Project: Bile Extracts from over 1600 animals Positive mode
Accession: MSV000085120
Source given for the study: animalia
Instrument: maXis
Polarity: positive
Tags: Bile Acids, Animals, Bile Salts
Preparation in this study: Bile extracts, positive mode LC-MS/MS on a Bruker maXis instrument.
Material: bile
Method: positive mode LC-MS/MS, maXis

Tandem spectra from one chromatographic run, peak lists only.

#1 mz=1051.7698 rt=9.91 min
M/Z: 140.0577 158.9585 200.9527 226.9497 262.8166 294.9341 336.9135 362.9127 404.9097 420.8916 430.8757 430.9281 472.9051 1051.7683
RA: 5 14 12 42 4 8 7 5 5 6 4 8 5 100

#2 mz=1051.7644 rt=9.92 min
M/Z: 134.9991 158.9638 200.9429 216.9242 226.9505 294.9316 336.9261 362.9249 430.9047 472.8826 474.9437 624.8800 685.4335 1051.7615
RA: 6 11 5 7 47 7 8 8 7 7 5 5 5 100

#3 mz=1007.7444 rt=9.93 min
M/Z: 158.9644 200.9477 216.9178 226.9496 268.9274 270.9824 336.9240 362.9232 394.8856 430.8992 598.8196 642.4929 936.8259 1007.7346
RA: 3 3 4 24 4 3 4 15 3 6 3 3 3 100

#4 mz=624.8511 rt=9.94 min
M/Z: 158.9629 200.9385 216.9245 218.9209 226.9479 336.9332 340.3599 475.9868 477.9843 539.9930 541.0107 621.9160 622.0320 623.0295
RA: 22 8 34 12 40 6 8 10 6 8 9 12 100 14

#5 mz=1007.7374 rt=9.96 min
M/Z: 158.9606 200.9467 226.9502 270.9791 294.9355 336.9314 362.9257 394.8834 430.9135 498.8807 530.8582 598.8427 685.4373 1007.7430
RA: 4 7 19 4 4 4 8 3 6 3 4 4 2 100

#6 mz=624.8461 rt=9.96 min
M/Z: 158.9638 200.9508 216.9209 226.9503 413.9716 455.9863 477.9953 539.9560 540.0089 558.0175 621.8442 621.9234 622.0290 623.0396
RA: 20 6 23 38 7 5 6 5 9 5 6 11 100 18

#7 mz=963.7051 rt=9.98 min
M/Z: 158.9603 216.9263 226.9489 299.1856 352.8893 354.8878 362.9192 420.8911 422.8750 430.9021 488.8681 556.8604 692.8375 963.7099
RA: 1 4 13 1 4 2 4 2 2 2 2 2 1 100

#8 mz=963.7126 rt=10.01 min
M/Z: 158.9627 216.8999 216.9230 226.9123 226.9516 270.9785 294.9200 336.9267 352.8990 362.9262 420.8848 430.9046 488.8862 963.7167
RA: 7 3 6 4 19 3 2 3 5 4 8 4 4 100

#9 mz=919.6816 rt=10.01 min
M/Z: 158.9601 160.9786 200.9593 216.9259 226.9501 310.9278 336.9234 351.1059 362.9234 446.9151 447.9061 917.6098 917.6389 919.6859
RA: 3 2 3 4 13 2 4 3 3 2 2 5 6 100

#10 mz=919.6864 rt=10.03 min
M/Z: 158.9653 200.9542 216.9202 226.9530 293.1033 305.0974 310.2800 333.0364 351.0383 351.0841 351.1076 848.6792 917.6448 919.6836
RA: 4 2 2 10 2 3 2 2 2 2 3 2 5 100

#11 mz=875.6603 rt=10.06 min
M/Z: 158.9613 200.9553 216.9291 226.9461 227.9541 265.9402 270.9738 307.2643 336.9404 352.8986 362.9344 410.8436 566.8880 875.6624
RA: 5 4 5 16 2 3 7 2 2 2 3 2 2 100

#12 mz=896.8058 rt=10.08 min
M/Z: 158.9657 200.9503 216.9246 218.9231 226.9499 284.9132 294.9308 352.9050 354.8791 354.9086 362.9104 420.8867 430.9161 488.8690
RA: 14 21 47 10 100 10 12 21 10 9 11 15 9 9

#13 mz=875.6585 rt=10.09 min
M/Z: 135.0008 158.9614 200.9513 216.9205 226.9520 228.9589 270.9626 270.9919 332.9390 336.9252 362.9030 404.9121 650.7960 875.6605
RA: 4 6 11 3 25 3 6 4 3 5 3 3 3 100

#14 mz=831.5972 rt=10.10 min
M/Z: 158.9628 200.9392 200.9574 216.9200 218.9144 226.9504 294.9368 352.8972 362.9233 420.8850 422.8964 719.4632 720.4783 831.6056
RA: 18 5 8 21 6 96 8 17 15 12 8 7 7 100

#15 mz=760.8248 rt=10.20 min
M/Z: 158.9637 200.9554 216.9204 218.9087 226.9495 270.9629 284.9204 294.9433 352.8836 362.9249 404.8986 420.8846 422.8831 430.9156
RA: 15 12 30 13 100 4 4 9 9 6 4 5 4 4

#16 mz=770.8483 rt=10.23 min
M/Z: 158.9624 200.9556 216.8847 216.9192 226.8544 226.9104 226.9507 227.9555 270.9642 294.9357 362.9211 430.9200 498.9134 767.5902
RA: 19 4 2 2 2 6 100 6 3 11 22 5 2 3

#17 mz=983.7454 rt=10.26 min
M/Z: 135.0036 158.9667 200.9473 216.9170 226.9520 270.9776 294.8921 336.9244 430.8837 430.9140 437.1896 472.9063 540.8821 983.7451
RA: 3 12 7 3 17 3 2 4 2 3 3 8 4 100

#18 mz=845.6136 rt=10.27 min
M/Z: 158.9619 189.0913 200.9424 207.0979 226.9497 279.0883 297.0963 336.9179 673.4776 733.4724 785.6063 842.6442 843.6531 845.6160
RA: 9 6 13 13 22 15 31 7 7 10 11 11 7 100

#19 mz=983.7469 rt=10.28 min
M/Z: 158.9626 216.9197 226.9492 270.9806 271.9739 295.9568 336.9176 352.8932 404.9122 430.8898 430.9221 472.8790 981.7166 983.7439
RA: 5 3 23 3 3 3 5 2 4 4 3 3 3 100

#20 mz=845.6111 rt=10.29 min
M/Z: 158.9593 200.9529 216.9234 226.9505 233.0796 235.0904 279.0813 297.0970 298.1017 785.6049 842.6544 843.6216 843.6632 845.6214
RA: 16 12 7 21 6 7 14 34 7 12 12 7 8 100

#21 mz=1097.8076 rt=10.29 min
M/Z: 158.9618 226.9514 227.9445 294.9387 352.9011 362.9238 420.8851 430.9119 488.8601 488.8921 498.9059 556.8353 634.8771 1097.8174
RA: 24 62 8 6 7 24 17 19 9 11 7 9 6 100

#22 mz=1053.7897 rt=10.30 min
M/Z: 158.9671 200.9523 226.9077 226.9523 294.9402 309.2622 310.2904 352.9028 362.9254 420.8844 430.9022 540.8983 556.8499 1053.7833
RA: 2 2 3 16 3 2 2 2 3 2 2 3 2 100

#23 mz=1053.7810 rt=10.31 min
M/Z: 135.0042 158.9652 200.9536 216.9264 226.9500 227.9521 270.9746 294.9448 309.2728 310.2751 362.9211 430.9080 838.7758 1053.7823
RA: 3 4 2 2 25 3 3 3 5 2 7 2 2 100

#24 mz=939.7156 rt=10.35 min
M/Z: 134.9997 158.9624 200.9480 226.9516 270.9724 336.9109 362.9192 430.9106 462.8664 498.8922 617.5075 634.8779 936.7812 939.7062
RA: 6 9 14 52 9 9 24 18 6 7 6 6 6 100

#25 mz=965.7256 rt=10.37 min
M/Z: 158.9631 200.9498 216.9184 226.9515 270.9858 309.2727 336.9296 352.8943 354.8933 362.9241 420.8843 488.8733 909.7712 965.7262
RA: 2 2 2 9 1 2 1 2 2 3 3 3 1 100

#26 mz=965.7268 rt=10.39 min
M/Z: 200.9575 216.9174 218.9204 226.9471 270.9792 309.2786 336.9240 352.8938 362.9222 420.8882 430.9017 488.8757 963.7041 965.7282
RA: 1 2 1 8 1 3 1 2 1 2 1 1 1 100

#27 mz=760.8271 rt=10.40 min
M/Z: 158.9620 200.9551 216.9220 218.9257 226.9502 227.9564 284.8904 294.9388 352.8704 362.9110 420.8855 647.4705 648.4560 758.6019
RA: 19 18 45 19 100 7 6 11 17 7 6 14 9 7

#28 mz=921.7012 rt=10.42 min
M/Z: 158.9619 200.9469 216.9213 226.9514 243.9198 270.9818 294.9334 362.9294 430.8833 447.9079 498.9001 515.8718 647.0190 921.7046
RA: 4 2 2 17 2 2 2 3 3 2 2 2 2 100

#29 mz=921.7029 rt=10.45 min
M/Z: 158.9646 200.9477 226.9505 243.9411 270.9727 309.2822 310.9244 312.0292 336.9186 362.8981 362.9294 378.9239 430.9099 921.7048
RA: 2 1 5 1 1 1 1 1 1 1 1 1 1 100

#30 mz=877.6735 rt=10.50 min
M/Z: 158.9605 200.9017 200.9506 216.9253 226.9533 270.9586 270.9802 294.9352 336.9297 362.9320 404.9214 420.8871 472.9048 877.6721
RA: 3 1 5 2 12 1 2 1 7 1 2 1 2 100
